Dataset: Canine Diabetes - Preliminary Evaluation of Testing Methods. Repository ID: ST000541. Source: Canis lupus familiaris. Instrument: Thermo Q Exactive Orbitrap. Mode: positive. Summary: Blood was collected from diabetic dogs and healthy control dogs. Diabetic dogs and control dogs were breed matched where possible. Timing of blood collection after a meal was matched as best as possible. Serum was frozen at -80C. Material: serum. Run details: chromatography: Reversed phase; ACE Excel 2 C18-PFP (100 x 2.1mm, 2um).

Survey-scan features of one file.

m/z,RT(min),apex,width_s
830.566,15.46,4.4e5,3
85.076,15.47,1.1e6,1
81.520,15.47,3.1e5,4
89.008,15.47,4.6e5,7
429.260,15.47,2.2e5,3
407.278,15.48,1.8e5,3
91.008,15.49,3.6e5,5
346.493,15.50,3.5e5,2
345.495,15.51,3.3e5,2
92.503,15.51,3.2e5,6
510.985,15.51,2.2e5,2
85.076,15.51,7.4e5,1
89.507,15.51,7.0e5,7
113.070,15.51,3.9e5,1
109.022,15.51,3.6e5,2
70.991,15.51,2.1e5,6
140.082,15.51,1.8e5,1
256.299,15.52,2.4e5,5
81.520,15.53,2.9e5,1
89.008,15.55,4.3e5,1
85.076,15.55,4.3e5,1
419.747,15.55,4.0e5,19
89.507,15.55,6.2e5,1
91.008,15.56,3.7e5,6
89.008,15.56,4.8e5,1
85.076,15.57,1.3e6,1
109.022,15.57,4.0e5,3
103.086,15.57,3.2e5,1
113.070,15.57,2.8e5,1
111.053,15.57,2.4e5,1
89.507,15.58,6.7e5,3
70.991,15.59,2.1e5,8
81.520,15.60,2.9e5,6
420.249,15.60,2.1e5,21
420.746,15.61,1.9e5,15
89.008,15.61,4.8e5,2
109.022,15.61,3.6e5,3
85.076,15.63,5.4e5,1
113.070,15.63,1.9e5,1
89.507,15.63,6.1e5,3
89.008,15.63,4.8e5,1
89.008,15.65,4.7e5,2
81.520,15.65,2.5e5,1
109.023,15.65,4.0e5,3
110.989,15.65,3.1e5,21
536.370,15.65,1.9e5,4
371.100,15.66,3.9e5,3
519.138,15.66,2.4e5,3
91.008,15.67,4.0e5,3
559.130,15.67,2.8e5,3
81.520,15.67,2.7e5,1
554.175,15.67,1.4e6,3
331.189,15.67,3.8e5,3
109.022,15.68,3.7e5,2
85.076,15.70,3.2e5,1
89.507,15.71,6.2e5,3
85.076,15.72,4.8e5,1
113.070,15.72,3.4e5,1
122.071,15.72,2.0e5,1
330.250,15.73,4.2e5,3
385.166,15.74,4.3e5,3
109.022,15.74,3.3e5,2
110.991,15.74,2.5e5,3
85.076,15.74,3.5e5,1
92.503,15.74,3.4e5,11
89.507,15.75,6.3e5,2
81.520,15.75,2.9e5,7
70.991,15.75,2.3e5,5
89.507,15.76,6.3e5,2
336.277,15.76,2.2e5,25
270.278,15.77,2.9e5,3
111.053,15.78,2.5e5,2
110.989,15.78,3.3e5,25
85.076,15.79,8.4e5,1
367.188,15.79,4.6e5,3
113.070,15.79,3.0e5,1
126.103,15.79,2.5e5,1
103.086,15.79,2.2e5,1
81.520,15.79,2.8e5,3
127.111,15.80,4.8e5,3
427.244,15.80,4.3e5,3
422.289,15.80,4.4e5,3
85.076,15.81,6.1e5,1
91.008,15.81,3.9e5,10
405.262,15.81,3.0e5,3
92.503,15.81,3.0e5,4
85.076,15.82,5.1e5,1
110.991,15.82,2.6e5,3
70.991,15.82,1.9e5,3
400.341,15.83,5.8e5,5
89.507,15.83,5.7e5,2
435.231,15.84,1.3e6,94
452.239,15.84,3.1e5,63
181.988,15.84,3.3e5,140
89.008,15.84,4.9e5,7
85.076,15.84,4.1e5,1
81.520,15.85,2.6e5,1
81.520,15.86,2.6e5,2
114.016,15.86,1.1e6,141
85.076,15.86,3.9e5,1
89.507,15.87,6.9e5,3
70.991,15.88,1.9e5,3
85.076,15.89,8.1e5,1
103.086,15.89,1.9e5,1
552.401,15.89,7.3e5,8
110.990,15.89,3.0e5,5
113.070,15.89,2.3e5,2
91.008,15.90,4.0e5,3
81.520,15.90,2.7e5,4
90.504,15.91,4.9e5,140
70.991,15.91,2.0e5,3
689.558,15.92,3.8e5,45
804.549,15.92,5.1e5,6
578.416,15.92,3.2e5,9
352.177,15.93,7.8e5,3
109.022,15.93,3.8e5,14
89.008,15.94,4.4e5,2
110.023,15.94,2.5e5,2
805.553,15.94,2.5e5,6
85.076,15.95,8.7e5,1
99.055,15.95,3.5e5,1
113.070,15.95,2.9e5,1
103.086,15.95,1.8e5,1
370.354,15.96,1.3e6,56
70.991,15.96,2.0e5,2
89.507,15.97,6.5e5,3
361.166,15.97,1.0e6,3
70.991,15.97,2.0e5,1
287.236,15.98,1.9e5,2
81.520,15.98,2.5e5,2
371.357,15.98,2.1e5,50
810.591,15.98,2.9e5,128
85.076,15.99,1.4e6,1
103.086,15.99,3.1e5,2
89.008,15.99,4.8e5,5
81.520,15.99,2.4e5,3
128.118,15.99,2.2e5,2
113.070,16.00,4.6e5,1
81.045,16.00,2.5e5,10
809.587,16.00,9.3e5,132
427.359,16.00,4.7e5,6
70.991,16.01,1.8e5,3
85.076,16.01,9.5e5,1
89.507,16.01,6.0e5,2
113.070,16.01,3.0e5,1
126.102,16.01,1.9e5,1
256.915,16.01,2.0e5,42
426.356,16.02,1.5e6,6
91.008,16.02,3.8e5,6
337.234,16.02,2.5e5,3
284.910,16.02,2.2e5,44
315.252,16.02,7.6e5,3
332.278,16.02,1.7e5,3
89.008,16.03,4.4e5,1
91.008,16.03,3.8e5,2
89.507,16.04,5.9e5,1
269.225,16.06,7.8e5,3
89.507,16.06,6.1e5,2
70.991,16.06,2.2e5,1
92.503,16.07,3.8e5,3
91.008,16.08,3.6e5,3
110.989,16.08,3.3e5,8
255.644,16.08,3.2e5,3
81.520,16.08,2.7e5,3
389.267,16.08,1.8e5,3
109.022,16.09,3.7e5,23
113.070,16.10,7.8e5,1
99.055,16.10,4.6e5,1
103.086,16.10,4.1e5,1
128.118,16.10,3.6e5,1
126.102,16.10,2.8e5,2
140.082,16.10,2.7e5,1
331.262,16.11,4.5e5,3
91.008,16.11,3.9e5,5
89.008,16.12,4.6e5,3
70.991,16.13,2.3e5,5
127.111,16.14,5.0e5,3
113.070,16.14,2.9e5,1
427.244,16.14,2.1e5,2
89.507,16.14,5.6e5,1
85.076,16.14,7.1e5,1
81.520,16.14,2.7e5,6
92.503,16.16,2.7e5,1
85.076,16.17,8.2e5,1
113.070,16.17,3.2e5,1
111.053,16.18,2.3e5,1
89.008,16.20,4.0e5,5
110.071,16.20,6.2e5,1
113.070,16.20,3.9e5,1
103.086,16.20,3.4e5,1
126.102,16.20,2.9e5,2
122.071,16.20,1.9e5,1
140.082,16.20,1.7e5,1
128.118,16.21,3.8e5,2
281.247,16.21,1.1e6,3
690.561,16.21,1.8e5,41
70.991,16.21,1.8e5,1
780.551,16.22,4.9e5,13
341.158,16.22,2.2e5,4
830.564,16.22,9.0e5,4
828.550,16.22,5.3e5,4
140.068,16.22,5.7e5,6
263.236,16.22,3.9e5,4
90.977,16.22,2.7e5,18
91.008,16.23,3.4e5,4
282.250,16.23,2.2e5,3
270.229,16.23,2.6e5,3
110.023,16.24,2.3e5,3
110.990,16.25,3.4e5,8
92.503,16.25,3.0e5,3
91.008,16.26,3.5e5,1
81.520,16.26,2.4e5,2
85.076,16.26,5.9e5,1
89.008,16.27,3.8e5,1
81.520,16.27,2.6e5,2
85.076,16.28,1.1e6,1
113.070,16.28,5.0e5,1
282.278,16.29,6.2e5,5
89.507,16.29,5.9e5,10
91.008,16.30,3.6e5,4
89.008,16.30,4.1e5,4
607.419,16.30,2.5e5,10
103.050,16.31,2.9e5,121
81.520,16.31,2.7e5,2
103.086,16.31,3.2e5,1
113.070,16.31,3.0e5,1
89.507,16.32,5.5e5,2
425.245,16.32,2.4e5,8
165.091,16.33,1.1e6,12
423.250,16.33,5.8e5,9
431.387,16.33,5.0e5,12
91.008,16.34,3.9e5,1
89.507,16.35,5.9e5,1
286.228,16.35,5.1e5,4
85.076,16.35,3.9e5,1
89.008,16.35,3.7e5,1
81.520,16.35,2.6e5,3
92.503,16.36,3.4e5,10
89.008,16.36,4.3e5,1
85.076,16.36,3.7e5,1
113.070,16.36,3.6e5,1
467.315,16.37,1.9e5,24
70.991,16.37,2.0e5,9
91.008,16.37,3.4e5,1
89.008,16.38,3.3e5,1
89.507,16.39,5.9e5,2
81.520,16.39,2.6e5,1
85.076,16.40,9.9e5,1
128.118,16.40,4.3e5,1
113.070,16.40,4.1e5,1
126.102,16.40,3.3e5,1
103.086,16.40,2.7e5,1
81.520,16.40,2.4e5,3
140.082,16.40,2.0e5,1
87.092,16.40,1.9e5,1
91.008,16.44,3.8e5,6
85.076,16.44,1.2e6,2
113.070,16.44,3.3e5,1
128.118,16.44,2.2e5,1
110.989,16.46,3.2e5,9
103.086,16.46,1.9e5,1
89.008,16.46,3.8e5,3
70.991,16.48,1.8e5,1
85.076,16.48,8.7e5,1
113.070,16.48,3.6e5,1
81.520,16.48,2.8e5,5
89.008,16.49,3.5e5,2
92.503,16.49,3.3e5,4
91.008,16.49,3.9e5,1
111.053,16.51,2.5e5,2
109.022,16.51,3.4e5,6
100.510,16.52,9.2e5,127
85.076,16.55,6.9e5,2
419.747,16.55,3.2e5,30
89.507,16.55,6.3e5,7
91.008,16.55,4.0e5,3
109.022,16.55,3.5e5,1
89.008,16.56,3.7e5,3
111.054,16.56,1.7e5,3
81.520,16.56,2.7e5,3
91.008,16.57,4.3e5,1
92.503,16.58,3.7e5,9
89.008,16.60,3.5e5,1
91.008,16.60,3.6e5,3
89.008,16.62,4.1e5,7
149.023,16.62,2.9e5,6
81.520,16.63,3.4e5,5
413.265,16.63,3.3e5,6
862.623,16.63,2.1e5,6
285.644,16.63,2.8e5,6
91.008,16.64,4.2e5,9
70.991,16.65,2.2e5,10
70.991,16.66,2.0e5,1
431.747,16.67,1.8e5,33
628.193,16.69,1.0e6,3
633.148,16.69,2.0e5,3
358.367,16.70,4.6e5,6
113.518,16.71,4.3e5,46
89.507,16.71,7.0e5,5
104.107,16.71,2.2e5,23
109.022,16.72,4.6e5,26
81.520,16.72,3.1e5,2
70.991,16.72,2.1e5,5
91.005,16.72,1.8e5,9
89.008,16.74,3.6e5,15
139.988,16.75,7.4e5,141
832.583,16.75,3.9e5,43
110.989,16.75,3.0e5,3
807.571,16.75,1.1e6,42
226.179,16.76,4.9e5,3
81.520,16.76,3.2e5,1
118.028,16.76,3.1e5,140
228.195,16.76,9.2e5,3
70.991,16.77,2.1e5,1
89.507,16.78,6.2e5,2
91.008,16.78,4.3e5,13
141.528,16.78,1.8e5,47
833.586,16.79,2.2e5,40
110.989,16.80,2.9e5,4
92.503,16.80,2.8e5,1
834.596,16.80,2.3e5,52
629.516,16.80,1.9e5,24
256.915,16.80,2.0e5,44
89.507,16.81,6.4e5,3
81.520,16.82,3.2e5,4
111.051,16.82,3.1e5,3
92.503,16.82,3.3e5,4
141.983,16.82,2.9e5,139
70.991,16.83,2.0e5,3
81.045,16.83,2.9e5,12
188.978,16.84,3.5e5,46
143.081,16.84,3.4e5,121
721.574,16.85,3.4e5,36
215.983,16.85,2.2e5,24
74.096,16.86,2.1e5,18
70.991,16.86,2.0e5,1
140.995,16.86,2.7e5,138
106.046,16.86,1.7e5,20
70.991,16.87,1.9e5,2
81.520,16.87,3.5e5,4
81.045,16.88,3.5e5,1
165.113,16.88,5.3e5,92
89.507,16.89,5.8e5,4
227.015,16.89,1.8e5,24
102.074,16.90,4.3e5,24
110.990,16.90,2.9e5,8
103.955,16.90,2.8e5,24
134.032,16.90,1.9e5,22
123.091,16.90,3.5e5,31
248.170,16.90,2.1e5,83
108.081,16.90,2.0e5,16
125.082,16.91,5.6e5,110
228.007,16.91,8.6e5,26
74.060,16.91,5.8e5,16
89.507,16.91,5.4e5,2
88.076,16.91,3.0e5,14
185.989,16.92,3.5e5,45
81.520,16.92,3.0e5,1
143.958,16.93,2.9e5,45
731.603,16.93,1.8e5,35
92.503,16.94,3.2e5,4
145.985,16.94,3.0e5,29
111.050,16.95,2.9e5,7
89.507,16.95,5.6e5,3
270.315,16.95,3.3e5,5
756.552,16.95,1.8e5,14
228.195,16.96,9.6e5,3
244.190,16.96,3.6e5,3
226.179,16.96,3.1e5,3
181.014,16.96,2.9e5,46
182.022,16.97,1.9e5,21
92.503,16.97,3.3e5,3
133.033,16.98,1.3e6,47
134.529,16.98,4.3e5,25
81.520,16.98,3.2e5,3
805.555,16.98,4.2e5,7
152.046,16.98,1.8e5,18
70.991,16.99,2.1e5,7
81.520,17.00,3.1e5,1
784.580,17.00,1.2e6,16
804.551,17.00,8.1e5,7
89.507,17.00,5.4e5,2
91.008,17.00,3.4e5,1
703.569,17.00,2.6e5,17
111.092,17.01,1.5e6,1
97.076,17.01,1.4e6,5
74.060,17.01,1.2e6,5
112.087,17.01,6.8e5,1
128.082,17.01,6.0e5,1
151.097,17.01,4.4e5,1
99.092,17.01,3.1e5,1
119.081,17.01,2.4e5,13
115.086,17.01,2.4e5,1
142.097,17.01,2.0e5,1
117.066,17.01,1.4e6,2
100.039,17.01,1.3e6,1
160.074,17.01,5.5e5,3
138.102,17.01,4.6e5,5
154.097,17.01,4.3e5,4
114.068,17.01,3.1e5,3
